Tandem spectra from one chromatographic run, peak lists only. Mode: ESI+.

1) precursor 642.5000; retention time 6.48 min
484.451: 92
329.933: 92
253.071: 534
237.072: 102
235.061: 116
229.071: 999
211.060: 541
209.081: 91
193.050: 354
181.049: 364
165.055: 133
163.076: 103
149.060: 183
149.011: 102
135.081: 99

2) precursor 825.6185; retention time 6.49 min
464.300: 52
352.176: 999
352.135: 54
334.165: 740
316.153: 181
306.169: 166
288.160: 260
270.149: 172
260.164: 175
243.138: 124
242.154: 171

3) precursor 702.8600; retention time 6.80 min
362.926: 183
226.951: 999
158.964: 505
90.977: 386

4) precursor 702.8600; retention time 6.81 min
362.926: 182
226.951: 999
158.964: 475
90.977: 455

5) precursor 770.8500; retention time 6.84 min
430.912: 160
362.927: 229
295.305: 44
292.792: 54
273.868: 41
226.952: 999
158.964: 342
99.123: 43
90.977: 255

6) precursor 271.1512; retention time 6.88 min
271.151: 999
230.137: 40
203.066: 36
165.089: 481
135.003: 399
92.116: 38

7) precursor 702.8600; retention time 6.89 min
362.926: 166
226.952: 999
158.964: 576
90.977: 455

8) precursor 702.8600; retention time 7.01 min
430.913: 47
362.927: 151
226.952: 999
158.964: 480
90.977: 440

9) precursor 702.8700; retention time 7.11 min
362.926: 153
226.951: 999
158.964: 572
90.977: 368

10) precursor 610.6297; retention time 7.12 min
565.566: 539
408.651: 42
327.337: 238
310.309: 954
309.325: 356
299.305: 206
283.260: 62
282.278: 999
281.295: 334

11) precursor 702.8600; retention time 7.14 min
362.926: 202
294.939: 45
226.951: 999
158.964: 511
90.977: 412

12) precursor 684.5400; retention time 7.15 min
313.127: 216
295.118: 141
257.066: 75
239.055: 999
221.045: 681
195.065: 47
193.050: 53
179.034: 200
177.055: 205
149.059: 604
125.023: 47

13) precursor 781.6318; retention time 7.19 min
616.024: 66
350.941: 62
336.143: 999
318.134: 111
308.148: 91
296.847: 54
293.329: 54
290.138: 363
274.142: 76
262.143: 86
246.148: 481
244.133: 459
169.050: 103
109.060: 65

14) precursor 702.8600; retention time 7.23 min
362.928: 218
226.952: 999
158.964: 509
90.977: 425

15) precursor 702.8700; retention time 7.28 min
430.914: 53
362.927: 209
226.952: 999
158.964: 421
90.977: 420

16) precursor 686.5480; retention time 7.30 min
546.545: 53
495.371: 48
388.035: 51
375.733: 49
297.133: 55
259.081: 164
241.071: 999
223.061: 179
197.081: 196
195.065: 254
179.070: 60
169.050: 277
151.075: 184
141.055: 53
105.070: 52

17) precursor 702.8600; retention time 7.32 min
362.927: 236
226.952: 999
158.964: 449
90.977: 347

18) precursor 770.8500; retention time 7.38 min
362.926: 218
226.952: 999
158.964: 518
90.976: 260

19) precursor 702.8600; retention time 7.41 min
362.926: 255
226.951: 999
158.964: 647
90.977: 520

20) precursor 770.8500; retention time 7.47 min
430.913: 109
362.927: 182
226.952: 999
226.930: 57
158.964: 530
91.930: 50
90.977: 341

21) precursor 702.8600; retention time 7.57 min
362.926: 178
226.952: 999
158.964: 473
90.977: 385

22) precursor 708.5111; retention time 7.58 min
663.455: 390
607.392: 466
551.329: 463
495.266: 999
439.203: 519
383.141: 297
327.077: 129

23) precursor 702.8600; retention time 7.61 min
362.926: 191
226.951: 999
158.964: 568
90.977: 367

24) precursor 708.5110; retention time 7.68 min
663.453: 512
607.391: 685
551.328: 553
495.265: 999
439.203: 539
383.141: 297
327.077: 116

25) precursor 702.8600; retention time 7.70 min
430.914: 54
362.926: 202
294.938: 58
226.952: 999
158.964: 547
90.977: 405

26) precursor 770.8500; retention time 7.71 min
430.914: 111
362.926: 218
226.952: 999
158.964: 459
90.977: 345

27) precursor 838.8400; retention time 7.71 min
430.914: 205
362.926: 262
294.938: 59
226.952: 999
158.964: 421
90.977: 268

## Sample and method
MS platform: Q-Exactive
Run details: run type: blank
Data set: Corn Time Laps II
Accession: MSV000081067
